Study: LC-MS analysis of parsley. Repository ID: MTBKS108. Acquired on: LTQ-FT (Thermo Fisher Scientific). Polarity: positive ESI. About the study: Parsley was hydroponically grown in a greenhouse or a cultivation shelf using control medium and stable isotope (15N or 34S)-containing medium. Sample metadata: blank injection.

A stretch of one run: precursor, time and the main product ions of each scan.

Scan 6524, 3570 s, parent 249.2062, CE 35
114.9239 29%, 116.9214 10%, 173.0282 100%, 207.9216 9%
231.0936 16%

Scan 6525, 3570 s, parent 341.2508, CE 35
247.1631 6%, 305.2228 4%, 312.3729 5%, 323.3118 100%

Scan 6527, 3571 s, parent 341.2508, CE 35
307.2715 5%, 314.3535 36%, 325.3594 100%

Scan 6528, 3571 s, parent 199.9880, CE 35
158.8784 100%, 182.2072 7%, 183.0860 10%

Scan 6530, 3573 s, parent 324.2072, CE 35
268.1155 100%

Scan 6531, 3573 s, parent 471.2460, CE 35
211.0144 5%, 218.0169 70%, 233.9732 8%, 239.0625 4%
270.1898 10%, 299.8392 6%, 304.8877 8%, 340.9040 4%
343.1124 5%, 400.0668 5%, 410.3714 5%, 424.9701 6%
430.1285 100%, 447.9894 6%, 452.2968 8%, 453.3337 55%
454.5121 15%

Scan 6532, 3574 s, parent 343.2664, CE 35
324.6657 31%, 325.3841 100%

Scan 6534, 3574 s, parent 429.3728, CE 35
147.0488 5%, 159.0244 6%, 177.1712 5%, 229.2421 9%
241.0379 5%, 243.2231 6%, 244.9083 5%, 315.6985 5%
317.1855 5%, 327.1871 5%, 383.3947 9%, 387.9665 8%
409.4013 5%, 411.3413 100%

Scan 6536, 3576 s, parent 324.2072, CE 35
268.1372 100%

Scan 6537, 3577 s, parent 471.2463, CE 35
218.0130 38%, 289.9701 7%, 323.3728 6%, 384.1116 8%
384.9909 5%, 395.2106 5%, 406.6978 6%, 408.8071 4%
411.8435 4%, 415.1522 8%, 430.1451 100%, 435.3844 5%
443.0098 5%, 447.8973 5%, 449.9656 6%, 453.2974 42%
455.0076 4%

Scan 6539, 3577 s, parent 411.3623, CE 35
149.1857 5%, 157.1349 13%, 207.2295 9%, 239.1370 7%
324.3853 4%, 325.2424 7%, 353.3012 9%, 367.3355 5%
380.8061 5%, 393.2678 100%, 394.3253 7%, 402.3642 4%

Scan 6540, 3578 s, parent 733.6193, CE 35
229.2612 32%, 480.9603 40%, 681.6608 48%, 691.4456 44%
716.8322 100%, 718.5095 88%

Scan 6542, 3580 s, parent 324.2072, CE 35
268.1442 100%

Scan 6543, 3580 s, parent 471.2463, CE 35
217.9566 41%, 314.0550 6%, 425.1223 7%, 430.0809 100%
446.4026 5%, 447.8296 12%, 449.1876 7%, 453.4335 26%

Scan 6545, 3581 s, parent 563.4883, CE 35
234.2139 22%, 255.1678 61%, 312.9802 41%, 324.3617 29%
325.3534 18%, 370.6771 41%, 431.4056 25%, 446.3784 36%
510.7491 39%, 516.9691 39%, 521.8231 48%, 533.5253 34%
545.5286 100%

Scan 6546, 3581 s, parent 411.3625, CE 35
149.0024 7%, 157.1192 7%, 163.0702 13%, 177.2075 7%
199.1648 5%, 213.1742 7%, 215.2155 4%, 243.0855 4%
255.1831 10%, 280.9825 9%, 293.2825 7%, 295.2532 6%
313.1036 10%, 323.1636 4%, 347.0724 4%, 365.3419 5%
369.0212 7%, 393.3191 100%, 396.3051 5%, 397.1523 6%

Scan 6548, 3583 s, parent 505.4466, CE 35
201.1059 21%, 221.1739 28%, 253.1747 54%, 279.3149 35%
313.2573 100%, 371.3323 46%, 387.2103 46%, 415.0836 29%
442.3850 29%, 445.1890 49%, 458.0978 24%, 459.3788 54%
467.1709 46%, 473.8513 76%, 477.5392 18%, 485.5865 46%
486.5489 24%, 487.8515 53%

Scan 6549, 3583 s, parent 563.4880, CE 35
213.1038 18%, 226.2076 19%, 313.1556 100%, 333.0861 16%
369.3838 21%, 386.3183 19%, 457.1680 21%, 491.4551 19%
517.2009 33%, 518.4648 18%, 519.5651 19%, 533.9736 33%
541.8970 21%, 544.7927 21%, 545.5609 49%

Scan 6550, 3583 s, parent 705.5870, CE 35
659.2194 10%, 662.6103 11%, 673.8704 14%, 687.3329 100%
688.7084 17%

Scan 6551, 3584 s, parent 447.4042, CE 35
175.1921 10%, 217.0052 14%, 254.9101 61%, 291.1506 19%
313.3163 27%, 342.8544 13%, 380.3937 15%, 401.4845 10%
411.3780 15%, 424.7962 17%, 429.2971 100%, 437.2335 12%
437.8840 25%

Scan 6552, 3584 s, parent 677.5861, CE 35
369.1260 100%, 505.1539 27%, 596.8529 21%, 633.7285 24%
652.8934 32%

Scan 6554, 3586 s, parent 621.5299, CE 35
254.8924 41%, 329.1451 38%, 408.9860 32%, 505.3940 34%
521.5754 50%, 523.1115 56%, 533.4551 37%, 592.9107 50%
603.2678 100%

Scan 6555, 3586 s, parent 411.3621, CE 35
156.9870 9%, 159.0943 6%, 163.1213 5%, 173.1986 7%
213.2475 5%, 225.2155 22%, 243.2929 8%, 257.2661 4%
269.2089 4%, 271.3283 4%, 281.2204 11%, 310.6766 6%
327.7572 5%, 370.3114 9%, 387.8636 5%, 393.4024 100%

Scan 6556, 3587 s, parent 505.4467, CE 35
253.2215 26%, 255.0170 100%, 313.2267 28%, 370.8825 21%
405.1563 33%, 408.3012 34%, 447.1396 31%, 478.8600 16%
485.0724 23%, 487.3359 63%, 493.0429 23%, 496.3271 23%

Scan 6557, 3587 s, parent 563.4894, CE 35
197.2103 15%, 254.9990 21%, 292.0814 39%, 313.2846 53%
324.3966 18%, 369.0978 35%, 386.1446 18%, 445.7933 21%
506.9849 13%, 521.4197 19%, 531.3370 21%, 545.2365 100%
546.0207 33%, 554.2310 16%

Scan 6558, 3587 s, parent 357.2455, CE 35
315.8449 22%, 321.2770 5%, 339.3176 100%

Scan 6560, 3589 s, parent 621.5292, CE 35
279.2167 31%, 305.9173 34%, 313.0526 40%, 523.7284 37%
575.3776 43%, 590.7841 20%, 598.9214 54%, 601.3576 31%
603.3597 100%, 604.2845 37%, 612.0085 49%

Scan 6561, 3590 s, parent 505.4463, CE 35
255.0868 30%, 313.3343 21%, 337.2050 13%, 401.3515 13%
419.1184 13%, 453.1523 18%, 459.0601 9%, 460.5524 11%
467.1267 9%, 469.9007 11%, 477.0157 11%, 484.0998 10%
485.4694 14%, 487.0168 100%, 487.8059 34%

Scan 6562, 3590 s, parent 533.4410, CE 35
221.2553 80%, 447.4776 45%, 515.8917 64%, 516.6860 74%
517.4210 100%, 524.8892 59%

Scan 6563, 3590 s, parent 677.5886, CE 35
311.1015 48%, 369.0906 57%, 427.0748 100%, 518.1303 79%
611.0770 82%, 656.0598 74%, 658.7796 61%, 659.3833 52%
667.7531 88%

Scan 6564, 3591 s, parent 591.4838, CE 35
273.3224 4%, 309.3328 100%, 546.9825 12%, 559.5854 11%
572.9798 11%, 579.2493 11%, 582.1260 5%

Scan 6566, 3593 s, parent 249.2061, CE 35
114.9666 26%, 117.0062 13%, 172.9464 100%, 174.8797 7%
205.0486 6%, 208.0381 5%, 225.8947 6%, 231.1282 20%

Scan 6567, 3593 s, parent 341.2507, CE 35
323.3169 100%

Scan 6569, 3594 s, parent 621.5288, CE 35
323.0670 16%, 368.7097 27%, 371.1340 22%, 419.3132 14%
446.0624 12%, 459.3428 14%, 523.8120 36%, 542.8297 25%
546.1970 15%, 577.3979 15%, 585.6370 11%, 603.1143 100%
604.2871 37%

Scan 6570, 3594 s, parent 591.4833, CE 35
248.8049 47%, 291.1472 64%, 341.4212 64%, 454.1730 53%
533.5377 58%, 545.3043 64%, 546.4925 74%, 555.4165 96%
573.1604 100%, 573.9387 85%

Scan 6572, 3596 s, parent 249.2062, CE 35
100.9673 7%, 114.9361 29%, 116.9721 13%, 159.1030 4%
173.0829 100%, 175.0690 17%, 231.0554 18%

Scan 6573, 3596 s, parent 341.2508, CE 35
323.3091 100%

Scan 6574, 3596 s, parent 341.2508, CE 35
302.0137 5%, 325.4043 100%

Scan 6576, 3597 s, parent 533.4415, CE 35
180.0562 15%, 304.7702 17%, 311.7823 19%, 341.3972 14%
369.7562 19%, 370.9329 15%, 408.0842 22%, 432.0807 17%
448.1246 24%, 471.1683 14%, 475.2155 27%, 487.5613 25%
489.1503 25%, 490.0781 47%, 492.1965 22%, 503.6708 52%
515.5145 98%, 516.3740 37%, 524.1280 100%, 525.5236 19%

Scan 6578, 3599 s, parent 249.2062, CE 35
100.9417 8%, 114.8852 27%, 116.9704 8%, 173.0250 100%
191.0069 5%, 193.1943 5%, 207.8927 10%, 230.9565 17%

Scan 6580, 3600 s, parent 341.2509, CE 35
247.1559 5%, 283.1476 4%, 305.2447 6%, 312.3354 4%
323.2877 100%

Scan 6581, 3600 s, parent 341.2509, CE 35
102.9435 5%, 123.0031 8%, 137.0697 12%, 146.9978 7%
150.9022 12%, 160.9673 9%, 171.0910 15%, 172.9725 6%
177.0953 7%, 205.1118 13%, 212.8303 6%, 215.1152 7%
229.1196 5%, 239.2980 5%, 243.2453 9%, 244.0445 6%
247.0088 7%, 260.3216 11%, 265.0627 5%, 274.3068 9%
295.0277 8%, 301.9012 47%, 304.9182 5%, 308.2835 22%
315.3911 100%, 320.0846 5%, 323.3384 13%, 328.1583 10%

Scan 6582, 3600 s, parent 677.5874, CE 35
366.9235 44%, 369.3079 28%, 532.8598 32%, 534.3538 40%
544.3654 36%, 627.0014 100%, 648.5499 48%, 649.7006 79%
659.6839 52%, 665.2277 83%

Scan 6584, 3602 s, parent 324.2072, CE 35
268.1558 100%

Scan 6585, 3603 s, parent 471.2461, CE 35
195.1591 5%, 198.1622 5%, 217.9816 22%, 267.2416 5%
326.9656 4%, 333.7498 5%, 339.2605 5%, 371.3779 9%
412.1166 12%, 418.2870 7%, 430.1943 100%, 447.8529 8%
452.5453 5%, 461.8318 4%, 462.5097 6%

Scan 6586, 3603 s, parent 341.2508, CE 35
302.0230 4%, 307.2996 5%, 315.3861 8%, 325.3354 100%

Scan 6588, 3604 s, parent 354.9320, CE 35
267.1871 5%, 309.2045 4%, 313.2553 34%, 313.9224 73%
326.3846 100%, 331.1591 16%, 331.7683 15%, 337.3871 43%

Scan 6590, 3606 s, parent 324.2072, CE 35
268.1395 100%

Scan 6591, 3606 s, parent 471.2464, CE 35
217.9901 40%, 297.2903 8%, 345.3926 5%, 366.8977 4%
414.0235 4%, 430.0984 100%, 446.9926 13%, 447.8952 31%
448.5019 4%, 452.7048 18%, 453.4789 28%

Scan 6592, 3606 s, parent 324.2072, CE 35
268.1504 100%, 269.1919 43%, 307.2917 8%

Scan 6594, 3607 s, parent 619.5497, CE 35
199.1287 47%, 253.0657 69%, 267.1159 43%, 309.2181 31%
335.0547 43%, 341.0991 47%, 383.2723 56%, 385.0168 35%
512.6026 43%, 526.7692 82%, 561.7189 47%, 573.3580 100%
576.7657 95%, 589.6661 39%, 591.4518 94%
